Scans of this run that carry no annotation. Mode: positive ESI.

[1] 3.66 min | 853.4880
strong [over 20%] at m/z 183.1242 / 211.1219 / 266.0968 / 324.2151 / 385.1778 / 413.1742 / 441.3008 / 510.2318 / 595.3233 / 623.3185 / 624.3208.
weak [up to 20%] at m/z 70.0225 / 86.0559 / 184.1279 / 212.1246 / 217.1120 / 229.1350 / 231.1510 / 267.0998 / 296.2188 / 325.2192 / 386.1811 / 387.1839 / 414.1774 / 415.1805 / 442.3050 / 482.2347 / 483.2365 / 511.2347 / 512.2388 / 596.3272 / 597.3260 / 625.3269 / 685.4327 / 736.4054 / 737.4082.

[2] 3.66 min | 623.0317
strong [over 20%] at m/z 393.9616 / 475.9889 / 477.9838 / 540.0029 / 558.0143 / 623.0308.
weak [up to 20%] at m/z 269.9200 / 274.9156 / 289.9275 / 290.9124 / 291.9229 / 309.9391 / 311.9336 / 329.9463 / 331.9416 / 349.9532 / 351.9488 / 353.9430 / 373.9533 / 395.9567 / 413.9683 / 415.9651 / 455.9809 / 457.9779 / 478.9816 / 541.0067 / 559.0137.

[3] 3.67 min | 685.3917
strong [over 20%] at m/z 572.3039 / 685.3909.
weak [up to 20%] at m/z 70.0223 / 86.0572 / 110.0364 / 120.0467 / 129.0708 / 136.0444 / 155.0555 / 183.1244 / 197.1057 / 211.1236 / 217.1108 / 226.1015 / 229.1339 / 230.1364 / 244.1099 / 245.1120 / 263.1218 / 322.1631 / 348.1781 / 362.1625 / 429.2399 / 430.2466 / 457.2330 / 461.2676 / 462.2670 / 475.2488 / 476.2505 / 554.2955 / 573.3078 / 574.3055.

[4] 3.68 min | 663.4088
strong [over 20%] at m/z 229.1344 / 322.1625.
weak [up to 20%] at m/z 70.0224 / 183.1239 / 184.1277 / 197.1051 / 211.1228 / 230.1378 / 239.1198 / 323.1658 / 407.2563 / 435.2531 / 439.2854.

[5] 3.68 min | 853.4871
strong [over 20%] at m/z 183.1240 / 211.1219 / 266.0963 / 324.2150 / 385.1782 / 413.1740 / 414.1764 / 441.3005 / 510.2317 / 595.3229 / 623.3181.
weak [up to 20%] at m/z 70.0224 / 86.0570 / 184.1276 / 212.1255 / 217.1132 / 229.1345 / 231.1507 / 245.1094 / 267.1002 / 325.2199 / 386.1812 / 387.2288 / 419.2203 / 442.3035 / 455.2613 / 482.2363 / 511.2346 / 512.2809 / 596.3242 / 597.3305 / 624.3212 / 625.3296 / 625.3682 / 685.4307 / 736.4030.

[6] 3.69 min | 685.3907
strong [over 20%] at m/z 572.3044 / 685.3916.
weak [up to 20%] at m/z 70.0222 / 84.0411 / 86.0571 / 110.0365 / 120.0471 / 129.0691 / 136.0449 / 155.0527 / 156.0524 / 166.0572 / 169.0717 / 169.1058 / 170.0326 / 183.1234 / 187.0834 / 197.1067 / 211.1216 / 217.1108 / 226.0971 / 229.1339 / 244.1097 / 245.1110 / 251.1213 / 263.1215 / 348.1798 / 429.2393 / 439.2847 / 457.2401 / 461.2656 / 462.2742 / 475.2464 / 476.2521 / 573.3083 / 574.3047.

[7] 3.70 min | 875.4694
strong [over 20%] at m/z 344.1707 / 875.4713.
weak [up to 20%] at m/z 70.0219 / 86.0567 / 120.0473 / 129.0711 / 136.0442 / 155.0518 / 183.1241 / 197.1046 / 199.0825 / 211.1218 / 217.1123 / 226.0977 / 227.0822 / 229.1358 / 230.1379 / 244.1138 / 245.1083 / 263.1209 / 324.2133 / 340.1528 / 342.1681 / 345.1731 / 427.2498 / 439.2847 / 441.2979 / 453.2372 / 455.2587 / 583.3201 / 584.3336 / 638.3521 / 653.3641 / 776.3900 / 777.3994 / 873.4910.

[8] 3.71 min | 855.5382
strong [over 20%] at m/z 183.1237 / 211.1223 / 217.1119 / 229.1340 / 231.1498 / 268.1482 / 324.2148 / 385.1780 / 387.2307 / 413.1736 / 441.3009 / 442.3029 / 512.2811 / 625.3690 / 738.4569 / 855.5359.
weak [up to 20%] at m/z 70.0220 / 155.0539 / 184.1282 / 212.1261 / 245.1097 / 266.0966 / 274.1385 / 302.1358 / 325.2189 / 388.2328 / 415.2259 / 455.2598 / 484.2899 / 510.2358 / 595.3220 / 597.3760 / 623.3188 / 626.3719 / 685.4306 / 710.4622.

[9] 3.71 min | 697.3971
strong [over 20%] at m/z 70.0226 / 86.0566 / 183.1240 / 201.1157 / 211.1223 / 229.1331 / 257.1109 / 326.1941 / 469.2393.
weak [up to 20%] at m/z 110.0364 / 116.0373 / 120.0471 / 129.0716 / 132.0495 / 136.0447 / 155.0520 / 184.1282 / 212.1247 / 217.1100 / 229.1166 / 231.0956 / 231.1491 / 258.1132 / 263.1249 / 324.2151 / 354.1701 / 356.1504 / 358.2028 / 372.1836 / 376.2131 / 439.2659 / 441.2433 / 467.2590 / 470.2393 / 580.3444 / 582.3259.

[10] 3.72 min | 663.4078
strong [over 20%] at m/z 86.0567 / 120.0471 / 129.0703 / 183.1242 / 211.1211 / 229.1341.
weak [up to 20%] at m/z 70.0218 / 72.0380 / 84.0404 / 110.0370 / 130.0166 / 132.0688 / 136.0454 / 155.0525 / 156.0532 / 159.0636 / 166.0589 / 169.0711 / 169.1107 / 189.0605 / 195.0924 / 197.1067 / 201.0957 / 212.1233 / 217.1098 / 230.1376 / 244.1098 / 245.1075 / 263.1209 / 268.1160 / 322.1628 / 323.1656 / 360.1727 / 439.2835 / 661.3341 / 661.3800.

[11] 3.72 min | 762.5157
strong [over 20%] at m/z 183.1239 / 211.1221 / 229.1344 / 324.2160 / 439.2825.
weak [up to 20%] at m/z 70.0217 / 86.0563 / 120.0476 / 129.0699 / 136.0448 / 184.1276 / 185.1403 / 212.1247 / 213.1378 / 217.1117 / 226.0951 / 230.1372 / 231.1473 / 296.2218 / 306.2056 / 308.1837 / 310.1989 / 325.2197 / 326.2261 / 338.1964 / 342.2309 / 421.2759 / 423.2887 / 440.2873 / 441.2975 / 506.3703 / 534.3608 / 535.3599 / 536.3763 / 552.3726 / 762.5109.

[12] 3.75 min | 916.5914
strong [over 20%] at m/z 183.1237 / 211.1224 / 229.1344 / 439.2841 / 478.3012 / 649.4298 / 916.5860.
weak [up to 20%] at m/z 70.0227 / 86.0559 / 120.0469 / 136.0432 / 155.0538 / 173.0662 / 184.1295 / 227.0828 / 229.0988 / 230.1375 / 240.1544 / 268.1527 / 308.1852 / 324.2158 / 337.2142 / 360.1805 / 365.2112 / 421.2750 / 422.2758 / 440.2924 / 441.2964 / 450.3011 / 452.3172 / 473.2634 / 480.3142 / 650.4345 / 688.4412 / 913.5146 / 914.4880.

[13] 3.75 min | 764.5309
strong [over 20%] at m/z 183.1243 / 229.1347 / 421.2372.
weak [up to 20%] at m/z 70.0221 / 86.0565 / 129.0697 / 184.1281 / 211.1222 / 212.1240 / 213.1379 / 230.1373 / 296.2182 / 308.1849 / 324.1786 / 324.2148 / 325.1805 / 342.2256 / 393.2418 / 422.2398 / 423.2899 / 439.2846 / 440.2872 / 506.3295 / 507.3265 / 534.3245 / 762.5159.

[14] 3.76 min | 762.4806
strong [over 20%] at m/z 183.1239 / 211.1223 / 229.1341 / 421.2378.
weak [up to 20%] at m/z 70.0223 / 86.0572 / 115.0533 / 120.0465 / 136.0445 / 184.1271 / 213.1385 / 230.1370 / 296.2226 / 324.1782 / 324.2107 / 325.1852 / 393.2412 / 394.2428 / 422.2391 / 423.2427 / 439.2828 / 440.2866 / 506.3282 / 507.3353 / 534.3262 / 535.3299.

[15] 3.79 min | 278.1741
strong [over 20%] at m/z 91.0157 / 105.0340 / 117.0358 / 129.0380 / 155.0568 / 178.0522 / 179.0595 / 191.0612 / 192.0669 / 203.0625 / 204.0700 / 205.0777 / 218.0874 / 233.1124 / 278.1737.
weak [up to 20%] at m/z 84.0405 / 92.0192 / 103.0184 / 106.0378 / 115.0197 / 118.0390 / 128.0300 / 141.0392 / 153.0406 / 156.0604 / 165.0430 / 180.0630 / 190.0533 / 193.0753 / 202.0549 / 206.0815 / 207.0936 / 217.0793 / 219.0910 / 231.0965 / 234.1165.

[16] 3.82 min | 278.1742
strong [over 20%] at m/z 91.0157 / 105.0340 / 117.0360 / 129.0378 / 155.0569 / 178.0520 / 179.0592 / 191.0614 / 192.0671 / 203.0628 / 204.0703 / 205.0780 / 218.0875 / 233.1125 / 278.1738.
weak [up to 20%] at m/z 84.0409 / 92.0189 / 103.0180 / 106.0380 / 115.0197 / 118.0404 / 128.0297 / 141.0394 / 153.0412 / 154.0478 / 156.0607 / 165.0422 / 180.0632 / 190.0541 / 193.0760 / 206.0816 / 207.0922 / 217.0798 / 219.0911 / 231.0963 / 234.1163.

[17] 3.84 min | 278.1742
strong [over 20%] at m/z 91.0156 / 105.0339 / 117.0358 / 129.0376 / 155.0568 / 178.0519 / 179.0595 / 191.0611 / 192.0670 / 203.0626 / 204.0697 / 205.0781 / 218.0874 / 233.1122 / 278.1738.
weak [up to 20%] at m/z 84.0410 / 103.0181 / 106.0376 / 115.0202 / 118.0396 / 128.0295 / 141.0396 / 153.0413 / 154.0479 / 156.0602 / 165.0422 / 180.0634 / 190.0536 / 193.0762 / 202.0552 / 206.0821 / 207.0925 / 217.0795 / 219.0907 / 231.0965 / 234.1161.

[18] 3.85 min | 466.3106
strong [over 20%] at m/z 84.0406 / 110.0359 / 120.0474 / 129.0706 / 158.0526 / 199.1241 / 209.1091 / 211.1256 / 213.1400 / 227.1227 / 319.2283 / 337.2408 / 338.2433 / 412.2756 / 413.2813.
weak [up to 20%] at m/z 70.0219 / 86.0570 / 119.0526 / 136.0450 / 143.0530 / 147.0862 / 155.0557 / 157.0746 / 159.0629 / 159.0875 / 169.0741 / 175.0920 / 183.0915 / 185.0801 / 185.1072 / 197.1066 / 223.1272 / 225.1429 / 227.1603 / 229.1371 / 320.2299.

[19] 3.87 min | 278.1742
strong [over 20%] at m/z 91.0157 / 105.0338 / 117.0359 / 129.0376 / 155.0570 / 178.0520 / 179.0594 / 191.0616 / 192.0671 / 203.0629 / 204.0700 / 205.0782 / 218.0871 / 233.1122 / 278.1736.
weak [up to 20%] at m/z 84.0411 / 92.0199 / 103.0182 / 106.0377 / 115.0200 / 118.0393 / 128.0301 / 141.0395 / 153.0417 / 156.0608 / 180.0635 / 190.0526 / 193.0764 / 202.0535 / 206.0824 / 207.0938 / 216.0719 / 217.0794 / 219.0909 / 231.0976 / 234.1162.

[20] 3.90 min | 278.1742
strong [over 20%] at m/z 91.0157 / 105.0338 / 117.0360 / 155.0568 / 178.0521 / 179.0595 / 191.0612 / 192.0663 / 203.0627 / 204.0694 / 205.0780 / 218.0875 / 233.1124 / 278.1740.
weak [up to 20%] at m/z 84.0409 / 92.0192 / 98.9393 / 103.0175 / 106.0377 / 110.0356 / 115.0200 / 118.0402 / 128.0296 / 129.0378 / 141.0390 / 153.0414 / 156.0603 / 180.0630 / 190.0547 / 193.0762 / 206.0825 / 207.0912 / 217.0804 / 219.0907 / 231.0973 / 234.1158.

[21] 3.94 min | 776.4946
strong [over 20%] at m/z 183.1246 / 229.1346 / 230.1360.
weak [up to 20%] at m/z 70.0219 / 86.0568 / 120.0485 / 127.0508 / 129.0697 / 132.0717 / 136.0454 / 141.0722 / 159.0649 / 175.0935 / 198.0973 / 201.0993 / 209.0819 / 211.1225 / 212.1262 / 217.1090 / 231.1439 / 235.1027 / 263.1252 / 324.2113 / 338.1964 / 342.1736 / 342.2277 / 359.1888 / 387.1954 / 390.2089 / 407.2591 / 435.2495 / 436.2447 / 439.2856 / 520.3406 / 548.3415 / 774.4482.

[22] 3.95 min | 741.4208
strong [over 20%] at m/z 255.0952 / 283.0925 / 380.1510 / 381.1540.
weak [up to 20%] at m/z 86.0566 / 129.0710 / 183.1245 / 184.1280 / 211.1217 / 227.0974 / 228.1021 / 231.1515 / 256.0979 / 284.0955 / 285.1029 / 382.1565 / 441.3051 / 465.2459 / 493.2386 / 494.2424 / 606.3284.

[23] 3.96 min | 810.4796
strong [over 20%] at m/z 183.1242 / 229.1344 / 469.2396.
weak [up to 20%] at m/z 70.0224 / 86.0572 / 184.1258 / 211.1210 / 212.1260 / 230.1378 / 296.2195 / 324.2133 / 344.1829 / 372.1808 / 373.1855 / 439.2854 / 440.2897 / 441.2427 / 470.2415 / 471.2422 / 554.3308 / 555.3323 / 582.3292 / 583.3303.

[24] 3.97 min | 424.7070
strong [over 20%] at m/z 86.0563 / 110.0372 / 120.0479 / 129.0696 / 368.1628 / 368.6627.
weak [up to 20%] at m/z 70.0221 / 84.0039 / 84.0410 / 136.0453 / 155.0548 / 156.0457 / 159.0651 / 169.0731 / 182.9265 / 183.1233 / 194.0944 / 195.0632 / 211.1222 / 250.1129 / 258.9216 / 276.9340 / 297.1321 / 306.1340 / 313.1461 / 315.1408 / 354.1590 / 364.1400 / 367.6747 / 369.1666 / 377.1668 / 377.6719 / 382.1582 / 400.1520 / 401.7050 / 424.7050.

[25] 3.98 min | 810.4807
strong [over 20%] at m/z 183.1241 / 229.1343 / 469.2389.
weak [up to 20%] at m/z 70.0220 / 86.0569 / 184.1265 / 211.1229 / 230.1374 / 324.2151 / 344.1853 / 372.1823 / 373.1879 / 439.2851 / 440.2888 / 441.2432 / 470.2434 / 554.3304 / 582.3249 / 583.3301.

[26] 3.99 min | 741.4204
strong [over 20%] at m/z 255.0948 / 283.0926 / 284.0968 / 380.1521.
weak [up to 20%] at m/z 86.0568 / 120.0472 / 129.0682 / 136.0454 / 155.0520 / 156.0465 / 183.1256 / 184.1244 / 189.0624 / 195.0632 / 211.1203 / 227.0981 / 229.1323 / 231.1485 / 244.1197 / 244.1463 / 256.1010 / 258.1331 / 324.2147 / 326.1963 / 381.1549 / 382.1528 / 424.7119 / 441.2993 / 465.2457 / 488.2834 / 493.2365 / 494.2516 / 512.2861 / 513.2881 / 625.3604 / 738.3763.

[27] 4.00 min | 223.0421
strong [over 20%] at m/z 190.9773 / 207.0093 / 208.9895.
weak [up to 20%] at m/z 91.0171 / 110.0381 / 120.0479 / 132.9816 / 136.9763 / 149.0171 / 150.9939 / 162.9409 / 164.9618 / 169.0074 / 170.9863 / 178.9432 / 188.9963 / 191.9780 / 192.9760 / 196.9521 / 197.9529 / 208.0104 / 209.9885 / 210.9879 / 212.9512 / 212.9776 / 214.9683.

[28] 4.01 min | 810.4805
strong [over 20%] at m/z 183.1235 / 229.1344.
weak [up to 20%] at m/z 70.0228 / 72.0389 / 84.0043 / 86.0566 / 110.0360 / 120.0469 / 127.0089 / 129.0730 / 155.0537 / 156.0486 / 189.0648 / 201.1009 / 209.0838 / 211.1213 / 212.1199 / 226.1041 / 230.1362 / 244.1092 / 283.1236 / 342.1805 / 342.2270 / 344.1788 / 372.1831 / 373.1881 / 439.2860 / 441.2401 / 442.2436 / 469.2416 / 470.2435 / 471.2532 / 495.2445 / 554.3448 / 582.3278 / 583.3292.

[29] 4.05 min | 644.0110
strong [over 20%] at m/z 195.0634.
weak [up to 20%] at m/z 70.0235 / 98.9383 / 110.0364 / 115.0534 / 120.0493 / 129.0688 / 130.0329 / 136.0425 / 138.0363 / 143.0571 / 158.0658 / 170.0677 / 183.0916 / 183.1279 / 196.0656 / 197.1039 / 211.1212 / 213.0841 / 226.0973 / 229.1340 / 244.1117 / 252.1242 / 283.0966 / 300.1045 / 343.1623 / 393.0755 / 404.0809 / 431.2649 / 433.7020 / 461.2653 / 472.2473 / 493.1081 / 500.2693 / 602.0287 / 624.2878.

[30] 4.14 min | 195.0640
strong [over 20%] at m/z 110.0363 / 138.0352 / 195.0636.
weak [up to 20%] at m/z 69.0023 / 83.0210 / 109.0040 / 111.0201 / 123.0097 / 139.0383 / 154.0446.

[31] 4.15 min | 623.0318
strong [over 20%] at m/z 393.9619 / 455.9820 / 475.9878 / 477.9840 / 540.0030 / 558.0147 / 623.0314.
weak [up to 20%] at m/z 125.9593 / 269.9198 / 287.9328 / 289.9284 / 290.9120 / 291.9237 / 309.9382 / 311.9347 / 329.9461 / 331.9412 / 333.9383 / 351.9494 / 353.9433 / 373.9540 / 395.9585 / 413.9695 / 415.9654 / 457.9760 / 478.9784 / 541.0048 / 559.0187.

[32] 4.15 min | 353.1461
strong [over 20%] at m/z 353.1457.
weak [up to 20%] at m/z 70.0221 / 83.0206 / 84.0410 / 85.0442 / 86.0571 / 98.9383 / 103.0174 / 104.9558 / 110.0366 / 116.9511 / 119.0519 / 120.0476 / 123.0851 / 130.0361 / 134.9684 / 136.0440 / 145.0707 / 167.0380 / 173.1066 / 181.0769 / 185.1100 / 186.0978 / 195.0633 / 197.1060 / 199.1219 / 212.1249 / 231.1055 / 239.1298 / 252.9601 / 267.0991 / 269.1162 / 278.1957 / 295.1045 / 325.1959 / 329.1440.

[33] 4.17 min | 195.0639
strong [over 20%] at m/z 110.0362 / 138.0353 / 195.0634.
weak [up to 20%] at m/z 83.0203 / 109.0045 / 123.0098 / 139.0376 / 154.0441.

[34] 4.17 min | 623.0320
strong [over 20%] at m/z 393.9626 / 475.9884 / 477.9845 / 540.0031 / 558.0137 / 623.0308.
weak [up to 20%] at m/z 125.9587 / 269.9195 / 274.9169 / 287.9318 / 289.9275 / 290.9110 / 311.9328 / 329.9454 / 331.9423 / 333.9365 / 349.9537 / 351.9491 / 353.9451 / 373.9544 / 395.9579 / 413.9685 / 415.9646 / 455.9810 / 457.9767 / 478.9823 / 541.0052.

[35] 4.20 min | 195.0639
strong [over 20%] at m/z 110.0364 / 138.0353 / 195.0635.
weak [up to 20%] at m/z 83.0204 / 109.0049 / 111.0209 / 123.0096 / 139.0379 / 154.0438.

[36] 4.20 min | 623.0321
strong [over 20%] at m/z 393.9624 / 455.9817 / 475.9882 / 477.9843 / 540.0030 / 558.0141 / 623.0314.
weak [up to 20%] at m/z 125.9587 / 269.9190 / 287.9317 / 289.9286 / 290.9118 / 291.9242 / 331.9413 / 333.9354 / 351.9489 / 353.9443 / 395.9572 / 413.9701 / 415.9636 / 457.9774 / 478.9808 / 541.0060.

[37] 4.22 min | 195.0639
strong [over 20%] at m/z 110.0361 / 138.0355 / 195.0635.
weak [up to 20%] at m/z 69.0008 / 83.0204 / 109.0045 / 123.0097 / 139.0379 / 154.0450.

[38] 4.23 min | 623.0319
strong [over 20%] at m/z 393.9617 / 475.9892 / 477.9847 / 540.0037 / 558.0141 / 623.0325.
weak [up to 20%] at m/z 125.9589 / 269.9204 / 287.9332 / 289.9279 / 290.9128 / 291.9227 / 329.9457 / 331.9415 / 333.9382 / 349.9539 / 351.9491 / 352.9335 / 353.9454 / 373.9528 / 395.9569 / 413.9697 / 415.9644 / 455.9821 / 457.9768 / 478.9800 / 541.0064.

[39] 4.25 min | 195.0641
strong [over 20%] at m/z 110.0363 / 138.0353 / 195.0636.
weak [up to 20%] at m/z 70.0226 / 83.0204 / 98.0224 / 109.0041 / 123.0095 / 139.0383 / 154.0443.

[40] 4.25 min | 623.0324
strong [over 20%] at m/z 393.9618 / 455.9817 / 475.9887 / 477.9846 / 540.0029 / 558.0139 / 623.0315.
weak [up to 20%] at m/z 269.9192 / 274.9155 / 287.9320 / 289.9272 / 290.9124 / 291.9246 / 309.9363 / 329.9467 / 331.9425 / 333.9395 / 351.9497 / 352.9345 / 353.9465 / 371.9583 / 373.9545 / 391.9650 / 395.9588 / 413.9690 / 415.9647 / 457.9769 / 478.9825 / 541.0062.

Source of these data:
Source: Paenibacillus
MS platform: impact HD
Sample: time: 96 h; material: bacterial culture extract; medium: Nutrient Broth
Data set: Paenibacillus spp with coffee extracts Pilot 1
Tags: Paenibacillus, Coffee
Repository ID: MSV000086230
